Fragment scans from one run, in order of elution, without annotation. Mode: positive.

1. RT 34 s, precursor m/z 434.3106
  59.063: 8
  69.035: 1
  105.070: 1
  107.085: 2
  108.090: 2
  119.085: 26
  120.089: 15
  121.092: 3
  129.054: 1
  130.059: 1
  135.081: 12
  136.083: 6
  137.087: 2
  147.060: 2
  281.136: 2
  282.134: 1
  282.140: 2
  283.140: 4
  297.123: 1
  376.248: 2
  376.259: 1
  399.146: 1
  416.218: 1
  417.214: 100
  434.311: 80

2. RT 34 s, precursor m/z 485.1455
  98.975: 1
  99.096: 2
  124.993: 10
  142.070: 1
  185.011: 3
  425.121: 20
  425.139: 17
  485.149: 100

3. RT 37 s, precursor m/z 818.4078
  119.084: 9
  135.081: 3
  267.126: 2
  281.132: 6
  281.161: 2
  295.123: 3
  387.175: 24
  404.206: 12
  415.211: 100
  425.154: 2
  432.237: 50
  818.410: 28

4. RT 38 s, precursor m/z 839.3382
  88.112: 1
  425.136: 19
  453.165: 100
  463.359: 15
  464.365: 18
  839.339: 11

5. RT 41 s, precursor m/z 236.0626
  58.068: 8
  59.071: 3
  86.098: 100
  87.101: 61

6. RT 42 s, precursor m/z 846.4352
  119.086: 10
  135.083: 3
  281.126: 2
  281.141: 3
  295.120: 1
  397.194: 3
  415.210: 100
  432.239: 53
  846.435: 30

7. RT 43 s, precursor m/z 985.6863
  235.179: 100
  610.436: 89
  610.465: 16
  864.033: 5
  924.008: 1
  985.672: 33

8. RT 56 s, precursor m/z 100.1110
  53.045: 5
  55.057: 100
  58.068: 6
  83.087: 100
  100.114: 79

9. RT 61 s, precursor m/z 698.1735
  498.173: 1
  521.146: 12
  550.164: 2
  579.144: 4
  594.167: 18
  638.157: 100
  656.168: 6
  656.190: 2
  698.177: 44

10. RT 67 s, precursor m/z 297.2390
  57.072: 3
  69.070: 2
  86.061: 2
  96.097: 4
  102.092: 8
  121.027: 18
  121.102: 22
  137.094: 10
  149.025: 100
  150.025: 41
  150.035: 12
  154.935: 3
  155.088: 10
  214.953: 3
  248.073: 3
  279.225: 10
  279.237: 42
  280.161: 57
  297.243: 59

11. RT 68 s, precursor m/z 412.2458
  87.045: 2
  88.110: 2
  100.113: 43
  100.123: 6
  367.288: 12
  394.283: 4
  395.262: 25
  395.390: 8
  412.240: 100

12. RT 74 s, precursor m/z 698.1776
  498.145: 2
  521.141: 12
  550.178: 1
  579.142: 2
  594.166: 19
  638.152: 100
  656.165: 5
  698.176: 47

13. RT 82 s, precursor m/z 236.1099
  57.074: 8
  58.069: 6
  59.083: 6
  113.059: 11
  158.018: 7
  159.063: 100
  194.091: 33
  194.133: 7
  236.107: 28

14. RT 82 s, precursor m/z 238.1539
  59.053: 4
  68.062: 9
  84.083: 25
  87.047: 6
  98.975: 13
  109.037: 2
  109.105: 3
  123.039: 5
  125.068: 4
  127.088: 13
  137.029: 27
  141.152: 8
  153.079: 8
  154.058: 4
  154.099: 12
  155.082: 8
  159.998: 6
  165.087: 15
  175.149: 9
  179.082: 18
  196.110: 21
  196.140: 20
  196.157: 18
  196.916: 5
  221.104: 20
  221.157: 35
  221.209: 5
  238.153: 100

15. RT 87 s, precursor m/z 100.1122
  53.043: 5
  55.058: 97
  55.078: 3
  58.070: 6
  71.959: 3
  83.087: 81
  100.114: 100

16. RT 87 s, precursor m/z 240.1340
  56.051: 1
  84.082: 4
  85.040: 56
  127.087: 95
  149.023: 9
  197.096: 2
  198.086: 6
  198.112: 20
  198.153: 2
  223.115: 3
  240.132: 100

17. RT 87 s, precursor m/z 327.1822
  80.975: 2
  88.117: 5
  98.984: 40
  152.064: 7
  153.071: 7
  174.993: 31
  215.030: 6
  233.035: 4
  250.995: 13
  251.015: 12
  251.042: 5
  266.982: 2
  267.163: 100
  327.179: 12

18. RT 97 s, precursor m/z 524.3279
  98.977: 2
  124.999: 1
  182.997: 7
  184.072: 17
  185.074: 1
  242.065: 1
  321.210: 29
  339.218: 1
  361.237: 1
  363.229: 1
  377.230: 1
  405.234: 4
  421.264: 4
  423.237: 1
  465.253: 40
  522.655: 1
  522.685: 1
  524.327: 100

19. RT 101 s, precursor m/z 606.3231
  59.066: 5
  168.126: 3
  180.972: 1
  180.981: 6
  282.059: 2
  345.214: 1
  389.268: 32
  389.303: 3
  448.321: 3
  448.345: 6
  484.162: 1
  507.241: 4
  546.102: 9
  589.416: 5
  606.327: 100

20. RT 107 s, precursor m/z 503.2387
  105.069: 11
  119.048: 4
  119.084: 20
  119.102: 5
  133.067: 5
  221.130: 3
  249.114: 10
  256.966: 4
  293.100: 9
  323.222: 6
  338.967: 7
  355.053: 4
  355.145: 18
  380.907: 4
  382.924: 3
  383.178: 21
  397.163: 13
  398.934: 4
  399.006: 3
  399.154: 11
  406.378: 3
  423.162: 3
  443.141: 19
  443.170: 5
  443.239: 7
  459.160: 5
  459.180: 5
  503.243: 100

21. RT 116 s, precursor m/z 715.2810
  557.159: 4
  614.160: 1
  616.175: 100
  655.132: 11
  715.276: 11

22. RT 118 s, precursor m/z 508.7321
  367.277: 29
  491.287: 100

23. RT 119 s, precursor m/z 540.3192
  104.106: 15
  104.116: 2
  146.984: 3
  162.948: 8
  203.011: 5
  214.060: 2
  262.078: 10
  389.168: 9
  473.260: 12
  473.287: 5
  480.150: 2
  488.758: 7
  489.206: 14
  489.247: 1
  492.280: 4
  532.329: 1
  540.319: 100

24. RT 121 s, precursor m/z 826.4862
  104.105: 6
  473.261: 24
  474.260: 7
  511.372: 2
  532.333: 100
  533.336: 11
  616.163: 10
  616.193: 10
  617.168: 3
  617.185: 1
  661.136: 13
  663.117: 4
  679.149: 3
  735.238: 1
  766.225: 17
  766.354: 18
  826.484: 99

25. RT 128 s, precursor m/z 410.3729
  59.064: 25
  88.111: 1
  115.072: 2
  191.178: 1
  265.172: 2
  350.177: 2
  357.331: 4
  392.258: 2
  393.281: 1
  410.370: 100

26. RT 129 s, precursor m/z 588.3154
  59.064: 1
  83.089: 1
  83.096: 1
  100.113: 16
  100.132: 2
  377.080: 1
  377.107: 1
  433.152: 31
  459.238: 1
  468.160: 10
  484.158: 2
  528.198: 3
  532.238: 5
  571.295: 3
  588.318: 100

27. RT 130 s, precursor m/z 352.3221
  67.055: 3
  79.052: 3
  81.071: 5
  83.083: 3
  93.066: 2
  95.084: 5
  115.078: 2
  121.106: 2
  123.114: 3
  131.094: 2
  135.119: 5
  137.132: 2
  147.118: 5
  149.027: 3
  151.149: 2
  163.109: 3
  163.140: 2
  185.160: 2
  191.169: 2
  223.100: 4
  251.198: 3
  269.161: 2
  289.288: 2
  317.291: 5
  334.310: 5
  335.261: 3
  335.294: 76
  352.318: 100

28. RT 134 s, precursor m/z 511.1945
  104.107: 3
  105.119: 1
  124.997: 1
  184.073: 11
  255.054: 1
  371.235: 3
  391.129: 1
  391.205: 5
  430.032: 1
  451.149: 3
  451.292: 1
  453.145: 1
  453.184: 9
  455.119: 8
  455.138: 23
  493.327: 1
  493.349: 3
  511.197: 100

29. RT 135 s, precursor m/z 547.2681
  59.065: 88
  446.236: 24
  462.179: 33
  488.260: 9
  512.275: 17
  530.278: 100

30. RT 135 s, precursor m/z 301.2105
  96.950: 1
  132.933: 3
  132.940: 1
  180.978: 13
  181.012: 1
  189.000: 1
  223.166: 2
  241.032: 3
  245.078: 1
  301.211: 100

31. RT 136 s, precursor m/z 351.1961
  127.092: 5
  136.005: 4
  196.137: 7
  197.127: 5
  267.144: 5
  308.180: 6
  310.168: 100
  310.198: 51
  351.200: 91

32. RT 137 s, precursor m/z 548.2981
  119.085: 23
  133.063: 6
  263.123: 10
  263.138: 3
  307.131: 5
  313.229: 9
  313.257: 3
  397.207: 14
  401.209: 7
  411.191: 6
  492.258: 4
  513.332: 6
  531.269: 100
  531.363: 10

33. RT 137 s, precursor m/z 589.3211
  59.063: 34
  59.069: 27
  468.147: 23
  468.169: 100
  469.153: 89
  469.169: 38
  529.122: 61
  529.193: 25

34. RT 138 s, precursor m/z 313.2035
  65.052: 2
  91.056: 83
  98.978: 2
  149.023: 100
  149.044: 14
  193.127: 8
  205.086: 36
  239.061: 8
  259.186: 5
  295.195: 50
  295.211: 8

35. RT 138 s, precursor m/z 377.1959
  196.941: 2
  214.953: 8
  256.964: 100
  256.999: 6
  295.190: 4
  295.198: 2
  317.029: 16
  317.188: 3
  335.178: 2
  336.220: 8
  377.197: 89

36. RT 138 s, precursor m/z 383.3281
  59.062: 1
  81.073: 1
  135.116: 1
  145.103: 1
  177.163: 2
  183.117: 2
  223.124: 1
  261.028: 2
  295.188: 3
  301.138: 2
  301.210: 12
  322.981: 2
  323.226: 2
  324.196: 2
  347.296: 1
  383.329: 100

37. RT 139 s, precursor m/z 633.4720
  377.188: 2
  453.192: 4
  469.118: 2
  498.171: 2
  557.159: 3
  571.157: 2
  571.173: 11
  573.366: 4
  573.415: 100
  591.433: 1
  616.176: 55
  616.220: 4

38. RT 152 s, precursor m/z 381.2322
  127.089: 4
  154.935: 6
  172.945: 19
  172.980: 3
  200.966: 4
  214.952: 5
  214.986: 3
  214.999: 2
  216.934: 5
  216.961: 2
  254.160: 4
  259.953: 2
  260.917: 2
  260.957: 21
  261.028: 5
  261.056: 4
  276.999: 3
  298.173: 2
  298.958: 2
  320.963: 2
  320.998: 5
  321.034: 2
  321.082: 2
  321.210: 100
  321.239: 3
  333.267: 2
  339.219: 3
  363.332: 3

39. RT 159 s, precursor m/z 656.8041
  337.020: 3
  338.041: 1
  339.032: 1
  393.080: 3
  394.091: 1
  395.082: 1
  471.115: 3
  525.181: 7
  526.178: 4
  527.183: 8
  581.241: 39
  582.244: 7
  583.249: 34
  584.249: 8
  616.192: 1
  637.303: 100
  638.275: 1
  638.314: 9
  639.310: 95
  640.312: 17
  648.296: 3
  654.327: 9
  654.348: 2
  656.807: 22

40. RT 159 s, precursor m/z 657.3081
  337.021: 1
  395.090: 1
  526.186: 2
  527.182: 3
  528.188: 6
  581.242: 5
  582.242: 5
  583.246: 9
  584.248: 27
  616.175: 2
  637.300: 12
  638.304: 12
  639.308: 3
  640.311: 100
  654.322: 2

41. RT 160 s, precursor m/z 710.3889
  74.098: 7
  337.022: 3
  393.089: 2
  525.176: 5
  525.221: 1
  525.408: 1
  581.241: 25
  637.302: 72
  650.141: 24
  659.279: 1
  710.385: 100

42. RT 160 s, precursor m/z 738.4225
  100.113: 1
  101.114: 1
  102.092: 2
  102.129: 17
  525.177: 1
  581.242: 7
  637.301: 19
  659.288: 1
  738.415: 100

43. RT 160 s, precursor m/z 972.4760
  525.177: 3
  581.241: 16
  582.247: 1
  637.303: 100
  638.304: 11
  654.329: 27
  655.331: 3
  972.476: 14

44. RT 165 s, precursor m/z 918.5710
  282.279: 4
  525.163: 1
  525.185: 4
  581.241: 23
  635.263: 2
  637.300: 100
  918.576: 78

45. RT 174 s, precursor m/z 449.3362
  59.063: 42
  128.960: 2
  198.965: 6
  208.888: 4
  213.028: 6
  222.942: 13
  241.004: 5
  261.119: 6
  266.932: 5
  282.944: 3
  304.153: 4
  306.167: 4
  327.965: 5
  328.906: 11
  328.956: 11
  345.016: 7
  350.224: 4
  362.189: 13
  366.173: 13
  366.193: 2
  366.204: 6
  368.314: 2
  389.046: 2
  408.275: 6
  431.183: 3
  431.347: 2
  432.349: 4
  449.338: 100

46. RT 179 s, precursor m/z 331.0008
  80.973: 4
  91.052: 9
  91.062: 13
  92.057: 18
  98.985: 97
  100.994: 4
  128.957: 6
  149.026: 34
  150.029: 28
  169.907: 2
  174.990: 31
  176.987: 43
  187.970: 6
  206.084: 22
  211.027: 4
  240.077: 9
  252.996: 48
  254.992: 23
  258.252: 5
  262.990: 2
  270.983: 18
  271.281: 14
  312.918: 7
  314.126: 5
  314.145: 30
  331.000: 100

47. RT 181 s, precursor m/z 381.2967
  102.129: 2
  130.936: 1
  154.934: 7
  172.941: 18
  172.977: 2
  195.121: 1
  200.969: 4
  214.962: 1
  214.988: 8
  215.030: 2
  216.931: 3
  216.960: 2
  232.996: 1
  233.036: 1
  240.983: 2
  256.127: 1
  258.969: 1
  258.990: 1
  260.920: 2
  260.956: 13
  261.030: 1
  276.983: 2
  276.999: 2
  320.975: 5
  321.010: 3
  323.224: 2
  363.328: 1
  381.298: 100

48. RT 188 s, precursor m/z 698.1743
  498.145: 2
  521.140: 12
  579.138: 2
  594.167: 18
  638.156: 100
  656.170: 6
  698.177: 49

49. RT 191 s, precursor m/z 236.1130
  98.975: 2
  107.064: 12
  152.046: 6
  159.067: 100
  180.105: 6
  180.120: 12
  201.099: 13
  219.119: 7

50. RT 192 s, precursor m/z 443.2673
  98.977: 1
  309.207: 36
  323.224: 100
  324.232: 1
  341.253: 2
  383.251: 24
  383.276: 6
  425.271: 1
  443.265: 39

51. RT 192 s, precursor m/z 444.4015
  59.063: 1
  100.113: 7
  139.115: 1
  185.115: 1
  309.215: 8
  310.211: 27
  315.181: 3
  323.222: 29
  324.227: 100
  325.230: 1
  326.026: 1
  342.240: 1
  383.248: 4
  384.250: 29
  409.209: 1
  426.251: 1
  427.304: 3
  427.400: 1
  444.398: 2

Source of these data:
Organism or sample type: Homo sapiens
Study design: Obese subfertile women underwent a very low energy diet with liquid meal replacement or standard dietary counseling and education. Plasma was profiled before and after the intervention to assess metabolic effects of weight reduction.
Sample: material: plasma
Data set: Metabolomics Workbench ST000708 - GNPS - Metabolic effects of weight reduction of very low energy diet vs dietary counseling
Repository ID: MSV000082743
